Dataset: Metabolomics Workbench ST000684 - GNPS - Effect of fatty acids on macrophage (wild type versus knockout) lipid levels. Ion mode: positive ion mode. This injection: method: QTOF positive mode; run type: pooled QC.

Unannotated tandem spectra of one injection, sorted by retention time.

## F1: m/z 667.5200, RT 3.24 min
309.2099	172
323.2262	496
323.3113	68
341.2388	16
351.3062	27
383.2413	59
607.3987	29
607.4952	607
625.4801	20
649.4277	13
667.5128	999

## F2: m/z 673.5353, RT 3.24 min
329.2407	999
367.2839	212
389.2625	62
400.2389	20
467.3767	31
468.3726	36
484.3663	36
613.5030	226
638.4721	84
638.5028	23
673.5280	973

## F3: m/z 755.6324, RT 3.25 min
59.0639	127
184.0657	182
219.1729	602
329.2418	170
365.1250	51
397.2333	214
411.2347	272
411.2700	191
411.3188	241
439.3196	436
635.4811	406
659.2643	69
695.5154	999
720.4954	144
737.5220	73
738.5368	274
738.5573	182
755.6300	994

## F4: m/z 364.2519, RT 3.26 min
149.0215	64
150.0241	41
151.0980	115
252.0406	24
252.0501	29
281.1614	33
323.2238	609
323.3136	999
329.2579	22
329.2972	147
347.2484	34
347.3085	208

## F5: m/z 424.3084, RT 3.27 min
239.1467	77
323.2235	999
341.2366	26
364.2592	49
383.2484	110
407.3277	30
407.3495	40

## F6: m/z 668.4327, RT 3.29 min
89.0713	38
323.2133	53
323.2320	41
324.2261	81
324.3017	55
372.3268	42
373.3109	35
373.3379	50
389.3382	41
391.2818	36
522.4070	42
564.2476	50
608.5029	155
608.5286	41
633.4827	44
637.2960	66
651.3983	140
668.4401	999

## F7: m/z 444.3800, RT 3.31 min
59.0627	243
74.0986	42
88.1192	27
185.1141	86
241.1949	24
267.2737	72
323.2262	73
324.2237	230
363.2893	33
367.3132	37
395.3061	45
395.3456	61
409.3266	62
409.3507	31
426.3868	39
427.3406	47
427.3750	95
444.3813	999

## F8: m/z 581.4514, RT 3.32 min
59.0630	101
196.0814	8
301.1359	247
302.1494	309
303.1488	213
392.2702	11
519.2575	37
546.4388	25
563.4251	51
563.5089	51
581.4511	999

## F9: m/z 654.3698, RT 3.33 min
353.1850	40
525.1981	26
581.2689	104
637.3250	999

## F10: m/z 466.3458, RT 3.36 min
59.0634	739
74.0974	60
136.0395	46
294.3152	109
302.1461	173
405.2255	48
406.2281	117
408.2928	999
408.3583	72
425.3215	134
431.0914	58
434.3416	73
448.3092	144
448.3851	131
449.1336	51
449.1671	76
449.3337	51
449.3905	281

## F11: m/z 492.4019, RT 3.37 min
60.0813	21
101.1075	36
102.1278	999
149.0239	38
251.0474	79
307.1095	133
362.1854	47
363.1741	337
391.2863	58
399.0666	24
419.2366	231
432.2527	24
457.3453	79
475.1925	29
475.3056	470
492.4049	846

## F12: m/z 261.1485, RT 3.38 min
98.9749	999
99.9792	229
139.9941	127
140.0011	499
140.9825	224
141.0024	512
141.0382	256
158.9961	153
159.0325	781
159.9998	375
160.0421	307
201.0195	38
201.0596	115

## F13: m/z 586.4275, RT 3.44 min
119.0865	113
135.0794	38
155.1784	30
273.2566	23
281.1359	32
313.1632	41
327.1960	33
411.3122	93
425.3226	25
435.3181	29
439.3435	165
439.3737	29
551.4019	51
551.4608	26
569.3858	999
586.4280	827

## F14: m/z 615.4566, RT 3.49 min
89.0608	25
133.0858	37
155.0980	10
177.1127	27
221.1366	17
341.3391	13
353.2246	13
385.3647	17
439.3341	10
440.3429	21
468.3623	9
472.2891	11
480.7975	10
495.2697	13
555.2613	18
606.9421	149
607.4465	44
615.4558	999

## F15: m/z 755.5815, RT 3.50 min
365.1365	36
365.3024	176
413.2640	999
755.5751	405

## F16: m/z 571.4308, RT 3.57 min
59.0627	10
89.0596	43
133.0844	62
177.1100	40
199.1229	13
221.1380	22
265.1667	15
309.1908	10
341.3483	17
397.2380	12
413.2682	111
428.2660	17
436.7785	18
451.2342	10
554.4114	14
562.9157	236
563.4116	69
571.4294	999

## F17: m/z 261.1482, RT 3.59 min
71.9526	24
98.9760	999
99.9782	180
140.0025	291
141.0025	230
158.9902	122
158.9981	192
159.0299	140
159.0398	105
159.9969	210
160.0346	421
201.0584	39
201.0684	79
261.1493	134

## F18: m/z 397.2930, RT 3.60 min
59.0614	286
88.1105	276
149.0240	265
155.0303	651
171.1122	243
173.0404	999
207.1356	178
285.1738	561
323.2174	541
323.2352	279
337.2577	228
337.2926	285
337.3173	285
365.3486	178
379.2664	181
379.3000	505
379.3100	362
379.3577	242

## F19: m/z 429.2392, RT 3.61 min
59.0630	119
88.1127	21
105.0749	21
165.0880	40
173.1290	22
241.1952	19
328.0728	30
351.3111	23
362.3205	78
363.3166	24
376.3419	24
380.3289	65
394.3569	33
411.3576	140
412.3158	17
412.3344	46
412.3674	17
429.2402	999

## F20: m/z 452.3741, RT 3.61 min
95.0849	26
119.0885	26
121.1016	55
131.0822	25
145.0992	24
149.1299	26
161.1326	27
163.1517	23
175.1473	29
231.2062	23
239.1471	69
325.2912	48
343.2996	317
351.2495	26
361.3208	32
417.3383	171
435.3493	999
452.3763	434

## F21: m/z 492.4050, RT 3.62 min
60.0828	28
101.1115	50
102.1282	999
149.0218	23
251.0452	94
301.1344	33
306.1244	22
307.1071	113
363.1723	249
391.2826	20
399.0629	20
411.0986	26
419.2176	41
419.2384	206
443.3883	21
475.3041	450
475.3834	22
492.4012	865

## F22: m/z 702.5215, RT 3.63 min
133.0594	11
133.0835	16
149.0215	17
177.0895	71
301.1381	90
302.1425	76
312.2594	16
312.3405	24
391.2667	36
417.3522	19
423.3611	80
424.3495	132
503.2882	82
599.1483	45
642.2384	46
644.4283	87
685.3792	24
702.5175	999

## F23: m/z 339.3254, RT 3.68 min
59.0647	930
60.0878	403
88.1092	279
98.9727	468
109.1047	207
114.9594	265
121.1037	218
135.1189	230
158.9892	366
158.9967	999
216.9853	219
219.0228	733
256.2696	317
256.9612	675
257.2639	715
298.3048	342
322.2795	533
322.3319	533

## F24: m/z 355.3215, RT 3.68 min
55.0618	62
59.0616	68
83.0837	61
95.0836	65
135.1116	77
149.0225	191
199.0732	130
205.0855	103
254.1569	71
303.3058	77
310.3028	176
321.3217	60
323.2968	249
337.2542	112
337.3211	61
338.2057	61
338.3443	999
355.3242	84

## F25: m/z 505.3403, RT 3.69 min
59.0624	250
89.0580	59
133.0858	294
149.0172	51
207.1316	60
259.1574	51
265.1584	188
301.1454	55
338.2173	39
362.2184	120
417.1532	86
470.3492	226
488.8499	70
496.8751	999
497.3765	140
497.4080	47
503.2960	176
505.3342	969

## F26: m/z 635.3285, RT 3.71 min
163.1096	25
215.1431	12
219.1732	50
223.0532	10
241.1945	10
271.2071	21
279.1163	16
335.1734	7
361.0959	27
411.0957	7
467.1391	75
523.2020	166
573.1753	10
579.2606	241
618.4587	9
618.4879	7
635.3247	999

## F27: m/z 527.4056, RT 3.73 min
59.0651	59
89.0600	27
133.0838	49
177.1076	28
177.1196	75
221.1399	42
301.1259	37
327.2068	51
407.3532	86
409.2779	57
425.1957	44
467.3174	69
491.4047	31
510.3967	92
518.8896	217
518.9169	48
519.3864	48
527.4023	999

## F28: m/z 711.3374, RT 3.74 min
59.0618	60
310.3073	20
321.1473	30
413.2637	34
433.3148	82
433.3530	23
433.3706	88
651.1554	64
651.2316	14
693.4730	59
711.3375	999

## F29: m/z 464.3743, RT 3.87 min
74.0975	426
149.0231	26
171.1370	31
343.0137	14
381.2169	17
391.2953	9
404.0569	14
404.3296	34
417.3159	34
422.3024	14
423.2924	10
423.3237	146
429.3738	11
446.3813	22
447.1043	10
447.2243	22
447.2965	13
464.3738	999

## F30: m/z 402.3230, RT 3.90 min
88.1099	215
111.0409	102
113.0606	96
129.0558	88
156.9596	121
179.1123	138
257.0043	104
293.2831	268
301.1391	179
335.2999	225
353.3344	121
367.3244	652
367.3576	74
384.3357	455
384.3690	101
385.2037	101
385.2977	74
385.3265	999

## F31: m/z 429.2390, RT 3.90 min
59.0633	53
69.0677	9
88.1145	12
151.1265	7
165.0873	20
295.1986	14
341.0121	5
380.3225	16
394.3379	81
394.3736	21
394.3904	11
412.3357	28
412.3863	44
429.2383	999

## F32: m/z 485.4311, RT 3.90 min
59.0631	384
71.0604	51
301.1477	159
397.2814	183
425.3510	999
425.3698	378
444.3567	97
450.3663	259

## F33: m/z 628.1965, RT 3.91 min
207.0311	90
223.0639	291
241.0734	54
266.9987	250
281.0507	227
297.0792	91
341.0150	167
355.0703	919
355.2083	64
371.1024	999
429.0924	156
439.3575	46
445.1188	261
453.3573	221
593.1639	130
611.1628	59
611.2816	45
628.1990	967

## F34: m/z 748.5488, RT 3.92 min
125.0012	6
184.0725	156
341.0913	6
563.4474	5
619.3124	8
688.5104	5
730.5353	165
731.4525	5
748.5486	999

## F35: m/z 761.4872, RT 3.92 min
163.1069	39
179.1038	25
184.0716	108
185.0782	26
217.1586	76
219.1745	424
424.3527	35
508.2628	30
508.2852	100
632.3066	26
632.3454	120
688.3845	55
688.4072	31
726.4570	104
743.5305	148
743.5821	23
744.4804	29
761.4929	999

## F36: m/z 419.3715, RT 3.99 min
71.0868	38
145.1016	35
149.0234	118
149.1348	33
157.1030	44
159.1137	36
171.1143	40
189.1227	35
211.1475	34
219.2186	37
239.1817	45
293.1698	40
355.3333	43
365.3205	747
383.3309	999
384.3262	77
401.3398	217
402.3503	33

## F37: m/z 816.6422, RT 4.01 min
184.0703	118
299.2055	20
341.3002	30
391.2852	22
397.2856	40
398.2992	27
639.4937	73
657.5071	141
675.5168	47
756.5425	27
780.5272	33
798.4304	19
798.4866	23
798.5279	198
799.5889	25
799.6212	58
813.9796	25
816.6337	999

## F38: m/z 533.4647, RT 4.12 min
59.0628	131
143.1169	86
143.1539	133
185.1125	21
227.1290	23
231.0148	20
259.1537	35
260.1545	37
313.2726	61
314.2775	118
413.2713	36
473.2701	47
498.3880	658
515.3997	28
516.3572	19
516.3938	51
516.4216	25
533.4665	999

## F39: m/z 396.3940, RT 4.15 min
59.0635	999
118.0907	25
118.1221	49
154.0287	21
226.1206	21
295.1950	45
336.2445	25
343.3401	25
351.3484	39
355.2549	26
361.3382	54
364.3183	33
378.3519	20
379.2859	85
379.3156	33
379.3719	20
379.3932	20
396.3980	900

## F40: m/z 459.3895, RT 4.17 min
59.0633	513
69.0468	734
88.1124	999
89.1155	291
167.0352	86
173.0435	129
301.1379	790
391.2969	53
392.3614	71
399.2934	178
399.3253	331
406.3761	94
410.3481	45
424.3951	110
442.2611	56
442.3221	253
442.3866	103
442.4039	91

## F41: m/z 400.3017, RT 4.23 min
88.1125	515
98.0975	64
116.1067	179
125.0006	49
134.1189	39
184.0724	803
185.0765	31
256.2641	573
257.2645	62
311.2934	53
325.3095	326
333.3125	83
340.3261	57
351.3211	125
365.3372	38
383.2886	45
383.3527	231
400.3036	999

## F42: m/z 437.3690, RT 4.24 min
59.0624	372
88.1127	224
149.0235	255
150.0246	120
167.0341	101
217.0513	230
256.9591	89
261.0433	350
350.3384	61
377.1278	999
377.2946	102
377.3270	106
392.2851	455
405.3635	69
419.3006	85
419.3862	93
420.3214	93
420.4096	81

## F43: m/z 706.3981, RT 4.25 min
88.1125	186
184.0733	41
301.1422	24
343.2316	33
367.3159	17
369.3190	17
413.2705	42
427.3010	24
428.2855	36
547.4498	27
547.4817	83
565.4813	67
688.4866	27
688.5478	27
689.4854	47
689.5350	28
689.5725	19
706.4063	999

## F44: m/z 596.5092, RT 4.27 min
89.0598	22
119.0838	22
120.0866	14
133.0854	27
159.0795	11
177.1121	19
317.1112	13
327.1937	12
327.2061	19
341.3503	12
385.3652	25
540.2506	14
543.4921	11
561.4543	175
578.4769	23
579.3946	87
579.4839	332
596.5087	999

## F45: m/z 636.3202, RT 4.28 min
563.2349	33
589.2822	94
619.2952	999
636.3236	128

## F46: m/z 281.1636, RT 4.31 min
121.0303	48
122.0299	39
123.0360	37
149.0232	626
150.0271	666
151.0286	999
205.0860	31
206.0891	58
207.0936	151
281.1649	206

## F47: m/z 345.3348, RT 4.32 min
57.0736	67
93.0554	69
98.9867	80
104.9927	64
155.0321	106
185.1201	97
229.1083	101
262.9789	174
271.1182	103
285.0627	121
285.1658	999
304.1415	86
309.2295	63
309.2593	63
328.0817	874
328.1331	65
328.9969	65
345.3388	444

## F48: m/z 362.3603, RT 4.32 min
57.0375	78
57.0724	36
71.0871	45
75.0450	81
93.0563	150
165.0835	34
253.2244	30
277.2166	44
295.2231	42
295.2403	33
309.2389	165
327.2123	34
327.2514	96
345.1892	28
345.2522	51
345.2731	76
345.3344	999
362.3625	319

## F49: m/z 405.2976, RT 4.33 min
57.0733	68
59.0617	29
71.0875	108
85.1028	32
113.1298	40
127.1454	62
149.0227	436
261.1505	61
275.1513	48
275.1700	10
282.9126	20
293.1677	40
301.1422	50
322.2085	31
405.3004	999

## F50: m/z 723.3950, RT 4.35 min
59.0633	465
71.0611	100
184.0707	999
185.0772	175
252.1341	94
393.2932	59
413.2742	211
491.3082	66
540.4906	138
582.4504	179
655.3285	152
663.4343	127
663.4714	64
667.3717	77
705.4671	525
705.5110	158
705.5684	158
706.4909	473

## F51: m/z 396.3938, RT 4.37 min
59.0629	999
118.0860	40
118.1238	20
147.1212	23
237.1666	20
289.2577	27
295.1909	49
354.2932	82
354.3378	20
361.2994	45
361.3567	34
364.3481	46
378.3370	65
379.3142	107
379.3460	26
379.3649	71
396.3935	984

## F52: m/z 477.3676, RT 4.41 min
59.0625	105
86.0716	16
88.1133	14
149.0213	29
301.1422	18
376.2999	9
389.3562	9
391.2830	19
417.3396	11
436.3849	10
442.2839	10
442.3136	17
445.3658	22
459.3257	12
459.4205	22
460.2856	37
460.3690	13
477.3730	999

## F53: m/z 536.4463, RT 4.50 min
86.0977	7
104.1079	42
125.0054	8
167.9971	10
184.0738	57
196.1086	14
199.1264	14
207.0286	7
418.4060	10
451.3713	58
476.2461	22
476.2800	27
501.3640	42
504.4062	106
518.4778	28
519.3541	11
519.3752	65
536.4470	999

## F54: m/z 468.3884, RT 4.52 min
89.0602	45
133.0841	94
170.0795	39
177.1074	67
195.1286	30
198.0755	42
239.1440	39
283.1750	536
306.1043	37
427.3485	26
433.4041	142
450.3904	45
451.3406	36
451.3584	221
451.3962	36
451.4058	27
451.4224	90
468.3919	999

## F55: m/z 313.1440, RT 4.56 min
91.0550	819
121.0284	27
149.0226	999
205.0843	323
239.0678	42
296.2020	47
313.1442	454

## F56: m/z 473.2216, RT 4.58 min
147.0195	100
147.1164	34
165.0305	38
210.9912	30
229.0008	39
305.0330	38
305.1283	23
361.0945	104
361.1933	69
417.1589	999
417.2565	29
473.2212	514

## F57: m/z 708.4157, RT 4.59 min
88.1123	110
184.0730	9
319.2238	6
429.2353	6
430.2448	9
549.4833	31
567.4906	21
567.5074	9
650.4613	9
650.4865	5
673.5161	7
690.4951	11
708.4144	999

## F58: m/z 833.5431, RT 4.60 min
163.1107	27
217.1584	42
219.1735	257
220.0973	19
306.1082	30
346.1807	31
468.2125	40
498.2251	31
524.2778	133
592.2709	153
630.3100	31
631.3240	23
648.3231	48
686.3853	31
704.3898	60
742.4434	49
798.5282	18
833.5436	999

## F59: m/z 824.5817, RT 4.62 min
184.0723	134
387.2954	14
545.7141	11
547.4725	289
551.5076	16
621.3180	11
639.4965	32
665.5138	10
683.5358	14
683.5513	10
737.5280	18
765.5012	36
806.5653	493
807.5023	31
807.5335	12
824.5737	999

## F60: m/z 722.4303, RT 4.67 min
101.1074	26
102.1280	275
509.1833	63
565.2448	64
621.3085	999
722.4225	924
